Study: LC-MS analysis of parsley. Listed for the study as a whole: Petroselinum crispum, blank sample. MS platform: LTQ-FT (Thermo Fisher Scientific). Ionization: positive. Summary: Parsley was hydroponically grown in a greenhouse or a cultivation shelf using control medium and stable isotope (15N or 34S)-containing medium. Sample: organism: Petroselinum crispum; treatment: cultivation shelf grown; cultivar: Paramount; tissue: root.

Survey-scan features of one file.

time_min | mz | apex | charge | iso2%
87.23 | 630.4024 | 3.7e4 | - | -
87.23 | 747.8657 | 3.6e4 | - | -
87.23 | 617.3800 | 3.5e4 | - | -
87.23 | 544.3519 | 3.0e4 | - | -
87.25 | 509.3610 | 1.1e5 | - | -
87.25 | 856.6646 | 9.2e4 | 1 | -
87.25 | 528.3750 | 8.2e4 | - | -
87.25 | 797.6271 | 7.7e4 | - | -
87.25 | 325.2274 | 7.3e4 | - | -
87.25 | 694.4988 | 6.4e4 | - | -
87.25 | 764.5340 | 6.3e4 | - | -
87.28 | 394.9075 | 8.7e4 | - | -
87.30 | 502.6129 | 1.2e5 | - | -
87.30 | 863.5466 | 6.5e4 | - | -
87.30 | 368.5836 | 5.4e4 | - | -
87.30 | 425.2847 | 5.2e4 | - | -
87.30 | 632.4095 | 4.9e4 | - | -
87.30 | 604.4759 | 4.2e4 | - | -
87.30 | 299.2004 | 3.3e4 | - | -
87.32 | 629.3991 | 8.8e4 | - | -
87.32 | 394.9119 | 8.6e4 | - | -
87.32 | 752.5325 | 4.0e4 | - | -
87.32 | 375.2359 | 4.0e4 | - | -
87.32 | 368.5914 | 3.8e4 | - | -
87.32 | 516.4794 | 3.7e4 | - | -
87.35 | 689.4938 | 1.0e5 | - | -
87.35 | 1105.7199 | 9.2e4 | - | -
87.35 | 460.7261 | 4.5e4 | - | -
87.35 | 368.5950 | 4.2e4 | - | -
87.35 | 932.6646 | 3.2e4 | - | -
87.37 | 789.8329 | 8.9e4 | - | -
87.37 | 259.1692 | 5.4e4 | - | -
87.40 | 327.2714 | 5.9e4 | 1 | -
87.40 | 917.5580 | 4.1e4 | - | -
87.40 | 319.1903 | 3.6e4 | - | -
87.42 | 473.2144 | 9.8e4 | 1 | -
87.42 | 851.4184 | 4.9e4 | 1 | -
87.42 | 657.3779 | 2.9e4 | 1 | -
87.45 | 410.2537 | 6.3e4 | - | -
87.45 | 325.2274 | 3.4e4 | - | -
87.47 | 468.2590 | 7.1e4 | - | -
87.47 | 675.3896 | 3.1e4 | - | -
87.47 | 368.5874 | 2.9e4 | - | -
87.50 | 918.4846 | 4.2e4 | 1 | -
87.53 | 696.3017 | 4.2e4 | - | -
87.53 | 489.1885 | 4.0e4 | - | -
87.53 | 327.2711 | 3.7e4 | - | -
87.53 | 259.1693 | 3.4e4 | - | -
87.53 | 614.3387 | 3.1e4 | - | -
87.53 | 415.2110 | 3.0e4 | - | -
87.56 | 923.4406 | 5.0e4 | 1 | 18
87.94 | 457.1622 | 8.3e4 | 1 | -
87.94 | 998.4533 | 4.2e4 | 1 | 23
88.01 | 441.1882 | 7.5e4 | 1 | -
88.01 | 859.3879 | 6.0e4 | 1 | 13
88.01 | 643.3629 | 5.3e4 | 1 | -
88.01 | 801.3847 | 4.0e4 | 1 | -
88.04 | 473.2532 | 1.0e5 | 1 | -
88.04 | 875.3617 | 5.2e4 | 1 | 13
88.04 | 552.9006 | 3.4e4 | - | -
88.04 | 647.2793 | 3.3e4 | 2 | -
88.11 | 284.2008 | 3.9e4 | - | -
88.21 | 614.3433 | 3.2e4 | - | -
88.21 | 552.9095 | 3.1e4 | - | -
88.21 | 691.1325 | 3.0e4 | - | -
88.28 | 614.3508 | 3.5e4 | - | -
88.28 | 552.9173 | 3.2e4 | - | -
88.28 | 691.1413 | 3.1e4 | - | -
88.37 | 327.2712 | 5.2e4 | 1 | -
88.61 | 614.3229 | 3.7e4 | - | -
88.61 | 552.8935 | 3.2e4 | - | -
88.61 | 691.1103 | 3.0e4 | - | -
88.68 | 614.3125 | 3.2e4 | - | -
88.68 | 691.0979 | 2.9e4 | - | -
88.68 | 552.8847 | 2.9e4 | - | -
88.75 | 614.3337 | 3.5e4 | - | -
88.75 | 691.1224 | 3.0e4 | - | -
88.75 | 277.1432 | 2.9e4 | 1 | -
88.91 | 277.1433 | 4.1e4 | 1 | -
88.95 | 327.2713 | 5.7e4 | - | -
89.02 | 614.3499 | 3.7e4 | - | -
89.02 | 552.9139 | 3.3e4 | - | -
89.02 | 691.1357 | 3.3e4 | - | -
89.05 | 619.4105 | 3.4e4 | 1 | -
89.12 | 614.3199 | 3.1e4 | - | -
89.19 | 506.3241 | 4.6e4 | - | -
89.26 | 614.3439 | 3.7e4 | - | -
89.36 | 344.2220 | 6.0e4 | 1 | -
89.36 | 614.3153 | 3.8e4 | - | -
89.40 | 808.6255 | 8.1e4 | 1 | 15
89.40 | 552.8860 | 3.6e4 | - | -
89.43 | 496.3292 | 9.5e4 | - | -
89.46 | 518.3218 | 3.3e4 | 1 | -
89.46 | 825.3702 | 3.1e4 | 1 | 19
89.50 | 614.3077 | 4.5e4 | - | -
89.50 | 552.8788 | 4.0e4 | - | -
89.50 | 691.0957 | 3.6e4 | - | -
89.56 | 497.3331 | 3.0e4 | 1 | -
89.60 | 614.3264 | 4.0e4 | - | -
89.60 | 552.8936 | 3.7e4 | - | -
89.60 | 691.1148 | 3.4e4 | - | -
89.73 | 552.9076 | 3.0e4 | - | -
89.76 | 691.1264 | 3.1e4 | - | -
89.79 | 552.9021 | 3.3e4 | - | -
89.82 | 614.3332 | 3.6e4 | - | -
89.86 | 327.2713 | 4.9e4 | - | -
89.89 | 614.3406 | 3.7e4 | - | -
89.96 | 401.1957 | 3.1e4 | 1 | -
89.99 | 691.1065 | 2.9e4 | - | -
90.06 | 372.2167 | 1.2e5 | 1 | -
90.13 | 614.3073 | 3.1e4 | - | -
90.16 | 808.4205 | 7.7e4 | 1 | 13
90.19 | 327.2713 | 4.7e4 | 1 | -
90.29 | 523.3584 | 1.3e5 | - | -
90.38 | 691.1283 | 3.2e4 | - | -
90.41 | 552.8966 | 4.5e4 | - | -
90.41 | 522.3439 | 3.0e4 | 1 | -
90.45 | 302.2113 | 3.9e4 | - | -
90.48 | 193.0854 | 5.8e4 | - | -
90.48 | 193.0852 | 3.5e4 | - | -
90.51 | 834.6399 | 7.0e4 | 1 | -
90.54 | 614.3136 | 5.5e4 | - | -
90.54 | 552.8797 | 4.9e4 | - | -
90.54 | 502.6203 | 3.4e4 | - | -
90.57 | 193.0859 | 5.6e4 | 1 | -
90.57 | 691.1008 | 4.7e4 | - | -
90.60 | 473.2531 | 8.6e4 | 1 | -
90.60 | 614.3237 | 5.8e4 | - | -
90.60 | 691.1136 | 4.4e4 | - | -
90.67 | 552.8906 | 4.6e4 | - | -
90.70 | 502.6328 | 3.3e4 | - | -
90.73 | 327.2712 | 5.1e4 | - | -
90.73 | 552.8985 | 4.7e4 | - | -
90.77 | 838.4302 | 1.0e5 | 1 | 11
90.83 | 552.8824 | 3.0e4 | - | -
90.97 | 614.3310 | 3.7e4 | - | -
91.04 | 691.1248 | 3.2e4 | - | -
91.04 | 552.9047 | 3.1e4 | - | -
91.07 | 282.2790 | 3.7e4 | 1 | -
91.14 | 614.2989 | 3.8e4 | - | -
91.14 | 552.8712 | 3.2e4 | - | -
91.17 | 617.4312 | 1.0e5 | 1 | 10
91.28 | 824.4154 | 6.1e4 | 1 | -
91.31 | 614.3472 | 3.4e4 | - | -
91.42 | 327.2713 | 6.1e4 | - | -
91.45 | 614.3053 | 3.9e4 | - | -
91.45 | 691.0880 | 3.2e4 | - | -
91.52 | 619.4106 | 4.4e4 | 1 | -
91.52 | 614.3188 | 3.6e4 | - | -
91.55 | 552.8904 | 3.0e4 | - | -
91.62 | 327.2713 | 6.6e4 | - | -
91.86 | 614.3371 | 3.2e4 | - | -
91.89 | 282.2790 | 3.2e4 | 1 | -
91.93 | 691.1136 | 2.9e4 | - | -
92.34 | 614.3006 | 3.3e4 | - | -
92.41 | 614.2919 | 3.3e4 | - | -
92.68 | 674.5177 | 5.5e4 | 1 | 8
92.68 | 474.3789 | 4.5e4 | 1 | -
92.72 | 614.3310 | 3.2e4 | - | -
92.82 | 614.3490 | 3.0e4 | - | -
92.92 | 614.3087 | 3.6e4 | - | -
92.92 | 552.8796 | 3.2e4 | - | -
92.95 | 691.0960 | 3.3e4 | - | -
93.09 | 619.4106 | 5.3e4 | 1 | -
93.09 | 614.3274 | 3.3e4 | - | -
93.09 | 552.8930 | 3.0e4 | - | -
93.15 | 552.8878 | 3.4e4 | - | -
93.18 | 617.4314 | 5.0e4 | 1 | -
93.18 | 614.3187 | 3.8e4 | - | -
93.21 | 552.8699 | 3.1e4 | - | -
93.25 | 614.3001 | 3.6e4 | - | -
93.28 | 552.8716 | 3.0e4 | - | -
93.32 | 327.2713 | 6.9e4 | 1 | -
93.32 | 691.0945 | 3.0e4 | - | -
93.38 | 824.4154 | 4.6e4 | 1 | 14
93.38 | 614.3217 | 3.3e4 | - | -
93.45 | 193.0855 | 3.6e4 | - | -
93.59 | 429.1308 | 7.6e4 | 1 | 9
93.59 | 413.1569 | 6.4e4 | 1 | -
93.59 | 193.0859 | 3.8e4 | 1 | -
93.65 | 614.3249 | 3.1e4 | - | -
93.65 | 552.8882 | 3.0e4 | - | -
93.82 | 827.3852 | 9.7e4 | 1 | 16
93.82 | 614.3108 | 3.5e4 | - | -
93.92 | 619.4105 | 5.0e4 | 1 | -
94.31 | 691.0801 | 3.2e4 | - | -
94.34 | 614.2985 | 4.1e4 | - | -
94.34 | 552.8679 | 3.6e4 | - | -
94.41 | 552.8776 | 3.0e4 | - | -
94.41 | 691.0937 | 3.0e4 | - | -
94.48 | 327.2713 | 7.3e4 | - | -
94.75 | 691.0843 | 3.6e4 | - | -
94.75 | 477.1544 | 3.5e4 | 1 | -
94.81 | 614.3240 | 3.4e4 | - | -
94.88 | 614.3157 | 3.5e4 | - | -
94.88 | 691.1058 | 2.9e4 | - | -
94.95 | 527.3521 | 4.6e4 | 1 | -
94.99 | 628.3994 | 4.8e4 | 1 | -
95.02 | 467.3307 | 4.1e4 | - | -
95.15 | 614.2886 | 4.5e4 | - | -
